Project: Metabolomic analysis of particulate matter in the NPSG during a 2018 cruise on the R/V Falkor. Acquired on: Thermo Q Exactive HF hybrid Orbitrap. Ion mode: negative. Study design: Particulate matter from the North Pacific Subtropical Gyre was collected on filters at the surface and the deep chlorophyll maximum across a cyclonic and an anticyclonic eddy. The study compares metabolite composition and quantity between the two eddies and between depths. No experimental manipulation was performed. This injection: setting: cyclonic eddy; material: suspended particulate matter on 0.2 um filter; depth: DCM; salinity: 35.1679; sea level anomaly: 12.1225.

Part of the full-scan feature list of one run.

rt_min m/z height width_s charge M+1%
4.49 261.098 8.0e4 6 - -
4.49 203.056 7.8e4 7 - -
4.49 169.086 7.8e4 8 - -
4.51 405.213 1.4e5 6 - -
4.51 243.087 1.4e5 41 - -
4.51 80.916 1.3e5 5 - -
4.51 167.071 9.5e4 6 - -
4.51 164.071 8.5e4 6 - -
4.52 61.027 2.8e5 25 - -
4.52 60.974 1.7e5 11 - -
4.52 268.925 1.5e5 15 - -
4.52 166.050 1.2e5 14 - -
4.54 331.140 1.1e5 18 - -
4.54 301.130 1.0e5 37 - -
4.54 389.182 9.7e4 10 - -
4.57 60.974 2.4e5 28 - -
4.57 204.913 1.4e5 21 - -
4.57 365.182 9.0e4 10 - -
4.57 137.940 8.1e4 8 - -
4.58 60.870 6.1e5 11 - -
4.58 107.024 1.9e5 17 - -
4.58 125.035 1.4e5 7 - -
4.60 199.134 1.4e5 37 - -
4.61 156.942 1.6e5 18 - -
4.61 506.832 1.1e5 9 - -
4.61 99.019 8.0e4 7 - -
4.63 68.013 5.0e5 7 - -
4.63 148.051 3.1e5 20 - -
4.63 61.027 2.8e5 26 - -
4.63 100.039 1.2e5 10 - -
4.64 312.902 1.4e5 24 - -
4.64 117.091 1.1e5 11 - -
4.66 130.040 3.6e5 5 - -
4.66 162.066 1.3e5 10 - -
4.66 150.055 9.7e4 11 - -
4.68 199.097 1.6e5 128 - -
4.69 146.965 4.6e5 13 - -
4.69 329.161 1.3e5 23 - -
4.69 363.166 1.2e5 5 - -
4.69 117.055 1.2e5 6 - -
4.69 235.082 7.9e4 4 - -
4.72 418.866 9.7e4 9 - -
4.74 114.935 5.2e5 13 - -
4.74 373.187 1.2e5 31 - -
4.74 83.049 1.2e5 8 - -
4.74 137.940 1.1e5 6 - -
4.75 189.113 1.0e5 18 - -
4.77 287.151 7.9e4 18 - -
4.78 60.870 4.3e5 9 - -
4.80 217.072 1.1e5 11 - -
4.80 119.034 1.0e5 9 - -
4.80 143.034 7.0e4 8 - -
4.81 227.202 1.4e5 58 - -
4.83 68.013 5.1e5 8 - -
4.83 138.066 2.1e5 12 - -
4.83 60.974 1.8e5 23 - -
4.83 61.010 1.7e5 14 - -
4.83 243.087 1.3e5 16 - -
4.83 96.987 1.2e5 8 - -
4.84 82.040 4.5e5 5 - -
4.84 92.024 4.5e5 8 - -
4.84 163.062 3.2e5 7 - -
4.84 110.035 2.4e5 8 - -
4.88 65.013 5.0e5 8 - -
4.88 87.008 4.2e5 75 - -
4.88 148.051 4.1e5 6 - -
4.88 171.067 3.6e5 6 - -
4.88 131.035 3.3e5 11 - -
4.88 111.055 3.3e5 5 - -
4.88 186.078 2.9e5 8 - -
4.88 122.035 2.9e5 7 - -
4.88 147.066 2.4e5 6 - -
4.88 99.019 1.9e5 5 - -
4.88 97.040 1.8e5 8 - -
4.88 61.998 1.7e5 8 - -
4.88 261.135 1.0e5 17 - -
4.88 144.056 9.0e4 10 - -
4.89 303.145 1.6e5 33 - -
4.91 84.008 1.6e5 59 - -
4.91 312.902 1.4e5 10 - -
4.92 137.035 9.0e4 9 - -
4.92 347.887 9.0e4 13 - -
4.94 111.044 1.3e5 60 - -
4.94 299.150 1.2e5 6 - -
4.94 331.140 1.1e5 7 - -
4.94 156.942 1.1e5 7 - -
4.95 60.957 2.6e5 17 - -
4.95 389.183 9.5e4 10 - -
4.97 285.135 1.6e5 19 - -
4.97 215.165 1.2e5 35 - -
4.97 154.946 1.0e5 10 - -
4.98 61.001 5.1e5 8 - -
4.98 235.082 1.0e5 6 - -
5.00 61.004 1.7e5 10 - -
5.01 200.173 1.0e5 6 - -
5.03 61.010 1.4e5 12 - -
5.03 311.169 1.1e5 13 - -
5.04 92.024 3.5e5 4 - -
5.04 125.060 1.3e5 12 - -
5.04 137.940 1.2e5 17 - -
5.04 165.019 8.6e4 21 - -
5.06 120.056 4.5e5 7 - -
5.06 118.040 4.5e5 5 - -
5.06 130.040 4.2e5 8 - -
5.06 157.051 4.0e5 4 - -
5.06 171.067 4.0e5 4 - -
5.06 121.051 4.0e5 7 - -
5.06 131.035 3.9e5 7 - -
5.06 148.051 3.7e5 11 - -
5.06 134.035 3.4e5 5 - -
5.06 133.051 3.0e5 9 - -
5.06 163.062 2.6e5 9 - -
5.06 150.066 2.5e5 11 - -
5.06 124.051 1.8e5 11 - -
5.06 157.086 1.3e5 16 - -
5.06 198.078 1.2e5 10 - -
5.06 75.993 1.1e5 15 - -
5.06 127.075 8.4e4 16 - -
5.07 96.056 1.4e5 7 - -
5.09 80.916 1.4e5 16 - -
5.09 277.166 1.1e5 15 - -
5.11 82.040 4.7e5 4 - -
5.11 95.024 2.0e5 16 - -
5.11 146.035 1.1e5 8 - -
5.11 239.140 1.0e5 20 - -
5.11 189.113 9.4e4 13 - -
5.12 60.967 6.4e5 6 - -
5.12 169.086 1.1e5 21 - -
5.14 331.140 1.1e5 13 - -
5.14 123.044 9.7e4 14 - -
5.15 60.957 2.9e5 22 - -
5.15 60.978 1.4e5 9 - -
5.15 301.130 1.2e5 29 - -
5.17 60.870 6.4e5 18 - -
5.17 82.029 5.0e5 5 - -
5.17 82.040 4.5e5 5 - -
5.17 227.354 2.1e5 63 - -
5.17 99.019 1.4e5 15 - -
5.18 105.045 3.4e5 4 - -
5.18 227.092 1.7e5 87 - -
5.18 299.150 1.3e5 12 - -
5.18 345.156 1.1e5 6 - -
5.18 261.098 9.7e4 12 - -
5.18 227.201 8.9e4 9 - -
5.20 114.935 6.0e5 82 - -
5.20 117.055 1.3e5 29 - -
5.20 244.906 7.7e4 10 - -
5.21 375.203 2.0e5 92 - -
5.21 61.010 1.3e5 7 - -
5.21 389.183 1.0e5 10 - -
5.23 61.027 2.5e5 15 - -
5.23 130.086 1.3e5 12 - -
5.24 61.037 1.1e5 7 - -
5.26 60.870 4.6e5 6 - -
5.26 103.039 1.1e5 9 - -
5.31 111.019 1.2e5 26 - -
5.32 140.977 1.3e5 43 - -
5.34 65.013 5.8e5 5 - -
5.34 82.040 5.1e5 6 - -
5.34 65.997 4.5e5 8 - -
5.34 68.013 4.2e5 5 - -
5.34 111.055 3.5e5 8 - -
5.34 122.035 2.4e5 6 - -
5.34 99.019 2.4e5 5 - -
5.34 110.035 2.3e5 6 - -
5.34 118.040 2.3e5 20 - -
5.34 114.019 2.0e5 7 - -
5.34 186.078 1.8e5 30 - -
5.34 60.979 1.4e5 15 - -
5.34 93.008 1.2e5 25 - -
5.34 100.039 1.2e5 5 - -
5.35 91.029 6.8e5 5 - -
5.35 92.024 3.8e5 6 - -
5.35 120.056 3.5e5 14 - -
5.35 136.051 2.8e5 11 - -
5.35 138.066 1.8e5 16 - -
5.35 301.166 1.4e5 16 - -
5.35 125.035 9.6e4 7 - -
5.35 259.083 7.4e4 11 - -
5.38 87.008 4.7e5 133 - -
5.38 113.060 2.0e5 68 - -
5.40 60.870 4.2e5 5 - -
5.40 60.974 1.6e5 38 - -
5.41 61.002 4.4e5 5 - -
5.41 440.861 1.3e5 18 - -
5.41 312.902 1.3e5 9 - -
5.41 243.087 1.1e5 9 - -
5.41 194.905 9.1e4 17 - -
5.41 261.099 9.1e4 8 - -
5.43 243.124 4.5e5 53 - -
5.43 184.967 1.2e5 11 - -
5.43 156.942 1.2e5 14 - -
5.44 235.082 1.6e5 17 - -
5.44 83.049 1.5e5 73 - -
5.44 61.009 1.3e5 17 - -
5.44 277.166 1.2e5 7 - -
5.46 61.027 3.3e5 30 - -
5.46 349.188 1.0e5 16 - -
5.47 60.870 5.3e5 5 - -
5.47 61.036 2.2e5 147 - -
5.47 275.150 1.6e5 134 - -
5.47 84.008 1.4e5 17 - -
5.47 325.185 1.1e5 10 - -
5.47 146.072 1.0e5 8 - -
5.49 115.033 1.2e5 16 - -
5.49 205.159 1.1e5 7 - -
5.50 241.108 2.1e5 67 - -
5.50 117.055 1.1e5 28 - -
5.50 122.060 8.3e4 9 - -
5.53 60.975 1.3e5 6 - -
5.56 560.876 1.8e5 61 - -
5.56 363.167 1.3e5 26 - -
5.56 200.173 1.2e5 48 - -
5.58 249.977 7.0e5 458 - -
5.58 400.868 6.9e5 4 - -
5.58 61.115 6.5e5 85 - -
5.58 60.870 6.2e5 11 - -
5.58 135.970 4.6e5 166 - -
5.58 145.983 2.7e5 9 - -
5.58 184.967 2.7e5 4 - -
5.58 204.913 2.0e5 20 - -
5.58 239.140 1.2e5 30 - -
5.58 287.151 8.8e4 5 - -
5.59 219.124 2.8e5 23 - -
5.59 373.187 1.3e5 27 - -
5.59 311.169 1.2e5 18 - -
5.59 127.075 8.3e4 12 - -
5.61 61.017 5.1e5 5 - -
5.61 245.139 1.5e5 173 - -
5.61 119.034 1.4e5 49 - -
5.61 189.113 1.2e5 17 - -
5.61 389.182 1.2e5 12 - -
5.61 108.019 7.8e4 9 - -
5.62 278.133 1.9e5 27 - -
5.62 329.161 1.4e5 26 - -
5.62 359.172 1.1e5 23 - -
5.62 325.185 1.1e5 4 - -
5.62 199.061 8.4e4 9 - -
5.64 169.086 1.1e5 26 - -
5.65 137.940 1.3e5 44 - -
5.65 100.039 1.0e5 11 - -
5.65 293.161 9.2e4 6 - -
5.67 96.984 8.7e4 8 - -
5.69 289.130 6.5e5 128 1 18
5.69 138.066 1.8e5 7 - -
5.69 124.051 1.7e5 17 - -
5.69 96.056 1.7e5 15 - -
5.69 133.051 1.6e5 26 - -
5.69 225.113 9.8e4 5 - -
5.69 293.125 9.6e4 15 - -
5.69 134.071 9.5e4 4 - -
5.70 178.072 3.1e5 17 - -
5.70 136.051 2.8e5 8 - -
5.70 163.062 2.4e5 9 - -
5.70 116.071 2.2e5 22 - -
5.70 229.108 1.9e5 58 - -
5.70 65.997 1.7e5 22 - -
5.70 125.035 1.2e5 7 - -
5.70 205.108 1.2e5 48 - -
5.70 301.130 1.1e5 14 - -
5.70 108.056 1.0e5 5 - -
5.72 273.135 4.3e5 282 - -
5.72 235.119 3.3e5 91 - -
5.72 335.172 2.5e5 60 - -
5.72 331.177 1.8e5 28 - -
5.72 162.067 1.5e5 26 - -
5.72 75.993 1.2e5 7 - -
5.72 203.056 8.6e4 15 - -
5.73 317.161 3.5e5 88 - -
5.73 201.113 2.3e5 41 - -
5.73 131.083 1.5e5 21 - -
5.73 393.214 1.2e5 10 - -
5.73 319.140 1.1e5 17 - -
5.75 347.172 2.3e5 65 - -
5.75 157.086 1.2e5 24 - -
5.75 165.019 1.1e5 19 - -
5.75 102.055 9.6e4 9 - -
5.75 216.096 8.1e4 16 - -
5.75 119.060 7.9e4 6 - -
5.76 301.166 1.5e5 21 - -
5.76 130.086 1.0e5 13 - -
5.78 171.067 2.7e5 16 - -
5.78 229.145 1.5e5 17 - -
5.78 299.150 1.4e5 37 - -
5.79 275.114 2.7e5 62 - -
5.79 124.998 1.9e5 16 - -
5.79 215.165 1.2e5 55 - -
5.79 249.098 1.0e5 40 - -
5.79 365.182 9.3e4 6 - -
5.79 166.050 9.0e4 17 - -
5.81 65.013 4.0e5 13 - -
5.81 128.034 3.8e5 45 - -
5.81 99.019 1.8e5 18 - -
5.81 257.140 1.5e5 36 - -
5.81 137.035 9.1e4 6 - -
5.82 78.966 8.3e4 9 - -
5.84 291.145 3.3e5 59 - -
5.84 227.350 1.9e5 13 - -
5.84 150.055 1.2e5 30 - -
5.84 111.019 1.1e5 13 - -
5.84 137.060 8.0e4 12 - -
5.86 60.870 5.6e5 10 - -
5.86 217.108 2.8e5 235 - -
5.86 199.134 1.1e5 63 - -
5.86 317.124 7.5e4 11 - -
5.89 61.005 1.7e5 37 - -
5.89 243.087 1.5e5 67 - -
5.90 60.974 1.5e5 11 - -
5.90 261.135 1.4e5 53 - -
5.90 331.140 1.1e5 9 - -
5.93 80.916 1.2e5 51 - -
5.95 271.119 2.5e5 5 - -
5.95 61.010 1.6e5 6 - -
5.96 287.114 1.7e5 44 - -
5.96 277.166 1.2e5 39 - -
5.96 127.075 1.1e5 14 - -
5.98 144.056 1.0e5 19 - -
5.98 117.091 8.0e4 7 - -
5.99 61.017 5.8e5 8 - -
5.99 151.062 2.5e5 18 - -
5.99 199.061 7.6e4 15 - -
6.01 403.198 8.9e4 11 - -
6.01 243.160 7.2e4 7 - -
6.02 245.103 3.4e5 95 - -
6.02 61.027 3.1e5 35 - -
6.02 560.876 2.0e5 22 - -
6.02 139.016 1.2e5 10 - -
6.05 373.187 1.5e5 14 - -
6.05 405.214 1.2e5 27 - -
6.05 169.086 9.9e4 7 - -
6.05 325.185 8.5e4 9 - -
6.07 61.009 1.9e5 31 - -
6.07 247.082 1.4e5 32 - -
6.07 122.035 1.2e5 7 - -
6.07 157.086 1.0e5 5 - -
6.07 157.015 9.9e4 13 - -
6.07 153.091 9.4e4 11 - -
6.08 97.065 3.2e5 183 - -
6.08 96.976 3.0e5 131 - -
6.08 247.119 1.7e5 117 - -
6.08 95.024 1.3e5 25 - -
6.08 138.066 1.3e5 17 - -
6.08 184.967 1.2e5 14 - -
6.08 147.066 1.1e5 19 - -
6.08 231.124 9.7e4 7 - -
6.11 111.044 1.2e5 46 - -
6.11 165.019 1.1e5 23 - -
6.11 255.087 1.1e5 11 - -
6.11 215.165 1.1e5 6 - -
6.11 169.097 8.5e4 6 - -
6.13 201.077 2.8e5 78 - -
6.13 92.024 2.8e5 8 - -
6.13 131.035 1.9e5 14 - -
6.13 227.349 1.6e5 12 - -
6.13 124.998 1.1e5 29 - -
6.13 137.035 9.5e4 10 - -
6.13 185.118 8.6e4 12 - -
6.14 239.140 1.3e5 15 - -
6.14 249.098 1.2e5 13 - -
6.14 78.918 9.8e4 6 - -
6.16 114.935 4.1e5 7 - -
6.16 303.145 1.6e5 69 - -
6.16 285.135 1.2e5 33 - -
6.16 305.161 7.9e4 8 - -
6.18 161.081 6.3e5 270 - -
6.18 95.979 4.5e5 367 - -
6.18 154.947 1.8e5 78 - -
6.18 168.004 1.7e5 20 - -
6.18 229.072 8.4e4 8 - -
6.19 126.997 4.9e5 17 - -
6.19 127.039 3.4e5 121 - -
6.19 305.125 1.9e5 47 - -
6.22 135.944 2.8e5 158 - -
6.22 61.005 1.5e5 12 - -
6.22 287.114 1.4e5 26 - -
6.22 301.166 1.1e5 24 - -
6.22 301.130 1.1e5 14 - -
6.24 143.070 3.7e5 52 - -
6.25 61.017 6.5e5 5 - -
6.25 227.201 1.4e5 23 - -
6.25 199.133 1.2e5 20 - -
6.25 261.098 1.2e5 39 - -
6.27 219.175 4.0e5 298 - -
6.27 312.902 1.4e5 50 - -
6.27 363.167 1.3e5 26 - -
6.27 111.044 1.2e5 9 - -
6.27 184.967 1.0e5 18 - -
6.29 216.089 8.7e4 8 - -
6.30 315.146 1.9e5 42 - -
6.30 249.098 1.3e5 22 - -
6.30 319.140 8.6e4 16 - -
6.30 373.187 8.6e4 10 - -
6.32 140.977 7.5e4 6 - -
6.33 126.997 4.3e5 12 - -
6.35 61.998 1.7e5 7 - -
6.35 336.328 1.5e5 83 - -
6.35 162.067 1.3e5 29 - -
6.35 389.182 1.2e5 22 - -
6.35 311.169 9.9e4 10 - -
6.36 114.935 4.5e5 4 - -
